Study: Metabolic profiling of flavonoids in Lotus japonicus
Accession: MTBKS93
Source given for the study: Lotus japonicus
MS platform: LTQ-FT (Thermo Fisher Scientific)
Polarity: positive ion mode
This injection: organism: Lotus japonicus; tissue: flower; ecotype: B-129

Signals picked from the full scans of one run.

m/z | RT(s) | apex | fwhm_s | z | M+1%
250.2104 | 2277 | 5.3e4 | 7 | - | -
654.2427 | 2278 | 4.4e4 | 12 | - | -
271.1854 | 2279 | 3.2e4 | 7 | - | -
659.1983 | 2280 | 4.9e4 | 12 | 1 | 32
503.2408 | 2280 | 2.7e4 | 4 | 1 | 29
525.2332 | 2282 | 9.7e4 | 9 | 1 | 23
252.2180 | 2282 | 5.6e4 | 29 | - | -
520.2777 | 2283 | 6.7e4 | 8 | 1 | 26
626.2112 | 2283 | 2.9e4 | 7 | - | -
447.1306 | 2284 | 7.1e4 | 8 | - | -
609.1847 | 2284 | 5.3e4 | 7 | 1 | 38
631.1666 | 2284 | 3.3e4 | 7 | - | -
565.1648 | 2284 | 2.3e4 | 8 | - | -
272.1924 | 2285 | 8.8e4 | 6 | - | -
305.1594 | 2285 | 2.4e4 | 8 | - | -
261.1319 | 2286 | 4.2e4 | 23 | - | -
579.1737 | 2286 | 3.1e4 | 23 | 1 | 37
272.1924 | 2290 | 9.6e4 | 13 | 1 | 8
505.3637 | 2291 | 6.0e4 | 43 | 1 | 30
485.2404 | 2291 | 2.3e4 | 9 | 1 | 27
543.1863 | 2294 | 7.6e4 | 9 | 1 | 24
250.2104 | 2294 | 5.3e4 | 16 | - | -
271.1855 | 2294 | 3.5e4 | 26 | - | -
538.2308 | 2294 | 3.1e4 | 8 | - | -
341.1398 | 2295 | 2.4e4 | 9 | - | -
321.1059 | 2295 | 2.4e4 | 9 | - | -
1123.6866 | 2296 | 1.5e5 | 36 | 1 | 66
391.2343 | 2298 | 3.2e4 | 10 | - | -
373.2237 | 2299 | 3.1e4 | 9 | - | -
295.2684 | 2300 | 3.7e4 | 24 | - | -
581.1168 | 2300 | 2.6e4 | 10 | - | -
484.2411 | 2302 | 1.4e5 | 9 | 1 | 17
469.3559 | 2302 | 6.6e4 | 50 | 1 | 32
423.0917 | 2302 | 2.8e4 | 10 | - | -
575.1342 | 2302 | 2.7e4 | 9 | - | -
489.1965 | 2303 | 1.1e5 | 8 | 1 | 19
339.0936 | 2303 | 7.4e4 | 9 | - | -
665.2853 | 2303 | 3.5e4 | 8 | - | -
811.9241 | 2304 | 2.4e4 | 52 | - | -
418.1362 | 2304 | 2.3e4 | 9 | - | -
540.6150 | 2305 | 2.7e4 | 36 | - | -
336.1853 | 2308 | 2.4e4 | 8 | - | -
267.2370 | 2310 | 3.5e4 | 23 | - | -
300.0642 | 2310 | 3.0e4 | 7 | 2 | 34
793.2601 | 2310 | 2.3e4 | 8 | 1 | 66
498.0945 | 2312 | 3.7e4 | 7 | 2 | 42
271.1848 | 2312 | 2.5e4 | 4 | - | -
510.0778 | 2312 | 2.4e4 | 6 | - | -
957.2372 | 2313 | 4.9e4 | 7 | 1 | 49
1087.4003 | 2313 | 3.3e4 | 9 | 1 | 61
974.2641 | 2314 | 6.2e4 | 7 | 1 | 58
250.2104 | 2314 | 5.5e4 | 6 | - | -
638.1248 | 2314 | 2.4e4 | 6 | - | -
399.0674 | 2315 | 2.6e4 | 7 | 2 | 42
821.0961 | 2316 | 3.2e4 | 8 | 1 | 47
506.1321 | 2317 | 8.3e4 | 9 | 1 | 25
781.1644 | 2317 | 3.0e4 | 7 | - | -
539.0980 | 2317 | 3.0e4 | 7 | 2 | 52
884.2887 | 2317 | 2.7e4 | 8 | - | -
250.2104 | 2318 | 5.2e4 | 4 | - | -
657.2411 | 2318 | 3.9e4 | 8 | 1 | 28
679.1287 | 2318 | 3.4e4 | 6 | 2 | 59
584.1799 | 2318 | 3.1e4 | 9 | 1 | 27
281.0668 | 2319 | 8.4e4 | 5 | - | -
652.2855 | 2319 | 4.2e4 | 8 | 1 | 28
305.1584 | 2319 | 3.3e4 | 22 | - | -
685.2021 | 2319 | 3.2e4 | 6 | 1 | 31
388.0032 | 2319 | 2.7e4 | 19 | - | -
868.2943 | 2320 | 2.6e4 | 8 | - | -
879.1361 | 2320 | 2.5e4 | 13 | - | -
440.0706 | 2321 | 7.2e4 | 14 | 2 | 37
615.0473 | 2321 | 4.1e4 | 15 | 1 | 35
261.1320 | 2321 | 4.0e4 | 17 | - | -
300.0405 | 2321 | 3.2e4 | 17 | - | -
281.0669 | 2322 | 1.2e5 | 8 | 1 | 14
875.2677 | 2322 | 7.2e4 | 8 | 1 | 41
863.1715 | 2322 | 5.0e4 | 11 | 1 | 42
578.1541 | 2322 | 3.8e4 | 11 | 1 | 33
303.0489 | 2322 | 2.8e4 | 13 | - | -
720.1317 | 2323 | 1.6e5 | 8 | 2 | 71
580.1010 | 2323 | 1.2e5 | 12 | 2 | 57
583.1095 | 2323 | 1.1e5 | 10 | 1 | 31
623.0415 | 2323 | 8.6e4 | 14 | 1 | 23
384.0075 | 2324 | 7.8e4 | 20 | - | -
252.2180 | 2324 | 6.0e4 | 11 | - | -
333.6513 | 2324 | 5.1e4 | 8 | 2 | 28
885.1536 | 2324 | 4.2e4 | 11 | - | -
333.6534 | 2324 | 3.8e4 | 10 | 2 | 38
376.0342 | 2324 | 3.6e4 | 19 | - | -
627.0370 | 2324 | 3.6e4 | 11 | 1 | 35
378.0313 | 2324 | 3.4e4 | 40 | 1 | 22
947.3637 | 2324 | 3.4e4 | 8 | 1 | 43
903.1034 | 2324 | 3.3e4 | 10 | 1 | 45
579.2108 | 2325 | 4.4e4 | 8 | 1 | 22
386.0045 | 2325 | 4.3e4 | 19 | - | -
895.1090 | 2325 | 3.4e4 | 11 | - | -
860.1629 | 2325 | 3.1e4 | 8 | 2 | 128
689.2842 | 2326 | 5.7e4 | 11 | 1 | 36
294.5974 | 2326 | 4.5e4 | 5 | 2 | 23
371.2083 | 2326 | 3.8e4 | 9 | - | -
605.0920 | 2326 | 3.4e4 | 17 | 1 | 32
883.2018 | 2327 | 2.6e4 | 8 | 2 | 85
559.1843 | 2328 | 8.1e4 | 13 | 1 | 28
743.1709 | 2328 | 3.7e4 | 8 | 2 | 77
904.2946 | 2328 | 2.3e4 | 10 | - | -
376.0342 | 2329 | 3.3e4 | 10 | - | -
294.5952 | 2329 | 2.6e4 | 8 | - | -
603.1403 | 2329 | 2.6e4 | 9 | 2 | 58
294.5979 | 2330 | 7.9e4 | 9 | 2 | 18
909.2504 | 2330 | 6.8e4 | 8 | 1 | 44
294.5994 | 2330 | 6.0e4 | 9 | 2 | 24
267.2371 | 2330 | 3.5e4 | 77 | - | -
1195.3987 | 2330 | 2.4e4 | 7 | 1 | 63
949.1820 | 2330 | 2.3e4 | 8 | 1 | 43
305.1584 | 2331 | 3.1e4 | 9 | - | -
541.1923 | 2333 | 1.1e5 | 13 | 1 | 24
252.2180 | 2333 | 4.2e4 | 4 | - | -
536.2369 | 2334 | 1.1e5 | 13 | 1 | 20
519.1995 | 2335 | 2.7e4 | 8 | 1 | 32
469.3562 | 2336 | 4.5e4 | 7 | 1 | 32
1123.6887 | 2337 | 1.1e5 | 15 | 1 | 68
291.0988 | 2337 | 2.8e4 | 10 | - | -
445.2090 | 2338 | 7.8e4 | 10 | 1 | 22
503.2125 | 2339 | 1.4e5 | 8 | 1 | 18
463.2197 | 2339 | 1.2e5 | 10 | 1 | 22
295.2685 | 2339 | 3.5e4 | 20 | - | -
305.1584 | 2339 | 3.1e4 | 6 | - | -
853.2824 | 2340 | 1.6e5 | 8 | 1 | 47
498.2571 | 2340 | 1.4e5 | 9 | 1 | 21
481.2306 | 2340 | 3.9e4 | 9 | 1 | 24
301.1659 | 2340 | 2.7e4 | 8 | - | -
670.2955 | 2342 | 2.8e4 | 9 | - | -
635.2587 | 2342 | 1.2e5 | 9 | 1 | 29
609.2216 | 2342 | 4.0e4 | 10 | 1 | 25
767.1483 | 2342 | 3.6e4 | 10 | 1 | 37
652.2854 | 2344 | 3.7e4 | 9 | 1 | 33
466.0996 | 2344 | 2.5e4 | 7 | - | -
487.0873 | 2344 | 1.2e5 | 12 | 1 | 21
250.2105 | 2344 | 5.9e4 | 31 | - | -
929.2057 | 2344 | 3.8e4 | 7 | 1 | 43
657.2407 | 2344 | 3.2e4 | 7 | 1 | 37
670.3111 | 2344 | 2.3e4 | 12 | - | -
951.1887 | 2345 | 4.5e4 | 9 | 1 | 47
837.3241 | 2345 | 3.2e4 | 7 | 1 | 52
745.4423 | 2345 | 2.6e4 | 7 | - | -
859.3064 | 2345 | 2.6e4 | 7 | - | -
298.0934 | 2345 | 2.5e4 | 6 | - | -
390.2506 | 2346 | 6.8e4 | 10 | 1 | 24
895.1083 | 2346 | 5.3e4 | 13 | 1 | 46
675.2666 | 2346 | 4.6e4 | 10 | 1 | 34
1159.1997 | 2346 | 3.0e4 | 14 | 1 | 54
465.0915 | 2346 | 3.0e4 | 8 | - | -
880.1389 | 2347 | 3.4e4 | 16 | 1 | 29
378.0313 | 2347 | 3.1e4 | 107 | 1 | 20
427.1046 | 2347 | 3.0e4 | 8 | - | -
303.0489 | 2347 | 2.7e4 | 14 | - | -
863.1713 | 2348 | 1.2e5 | 11 | 1 | 36
615.0471 | 2348 | 6.0e4 | 15 | 1 | 29
305.1584 | 2348 | 3.4e4 | 20 | - | -
561.1272 | 2348 | 2.5e4 | 9 | - | -
858.2156 | 2349 | 1.4e5 | 12 | 1 | 43
623.0413 | 2349 | 1.3e5 | 16 | 1 | 32
720.1317 | 2349 | 1.0e5 | 11 | 2 | 80
627.0369 | 2349 | 4.7e4 | 15 | 1 | 30
860.1624 | 2349 | 4.6e4 | 11 | 2 | 98
376.0343 | 2349 | 3.6e4 | 39 | - | -
298.0935 | 2349 | 3.1e4 | 8 | - | -
425.0344 | 2349 | 2.7e4 | 20 | - | -
951.4551 | 2349 | 2.3e4 | 46 | - | -
599.0750 | 2350 | 6.5e4 | 18 | 1 | 28
889.3460 | 2350 | 6.4e4 | 19 | 1 | 48
903.1031 | 2350 | 3.9e4 | 12 | 1 | 44
580.1009 | 2351 | 1.2e5 | 12 | 2 | 50
885.1530 | 2351 | 3.8e4 | 13 | 1 | 48
879.1356 | 2352 | 6.5e4 | 16 | - | -
440.0705 | 2352 | 4.5e4 | 18 | 2 | 41
605.0919 | 2352 | 2.6e4 | 18 | - | -
386.0044 | 2353 | 3.9e4 | 14 | - | -
333.6514 | 2353 | 2.4e4 | 9 | 2 | 36
504.2367 | 2354 | 4.5e4 | 8 | 1 | 20
689.2838 | 2355 | 5.6e4 | 8 | 1 | 31
950.4518 | 2355 | 4.2e4 | 22 | 2 | 104
417.0400 | 2355 | 3.5e4 | 24 | - | -
989.5032 | 2355 | 4.1e4 | 7 | 1 | 53
485.2019 | 2355 | 3.0e4 | 10 | - | -
271.1843 | 2356 | 2.8e4 | 5 | 1 | 25
536.2667 | 2357 | 2.4e4 | 7 | - | -
272.1925 | 2358 | 1.0e5 | 19 | 1 | 8
435.0943 | 2359 | 7.6e4 | 10 | 1 | 18
252.2180 | 2359 | 4.2e4 | 9 | - | -
729.2800 | 2360 | 3.0e4 | 9 | - | -
821.0955 | 2360 | 2.4e4 | 7 | - | -
399.0673 | 2361 | 2.6e4 | 6 | - | -
501.0929 | 2361 | 2.3e4 | 5 | - | -
261.1320 | 2362 | 4.2e4 | 33 | - | -
511.0764 | 2363 | 2.4e4 | 7 | - | -
957.2376 | 2364 | 5.6e4 | 6 | 1 | 44
974.2642 | 2364 | 4.4e4 | 7 | 1 | 47
510.0779 | 2364 | 4.1e4 | 6 | 2 | 40
737.1522 | 2364 | 4.0e4 | 6 | 2 | 57
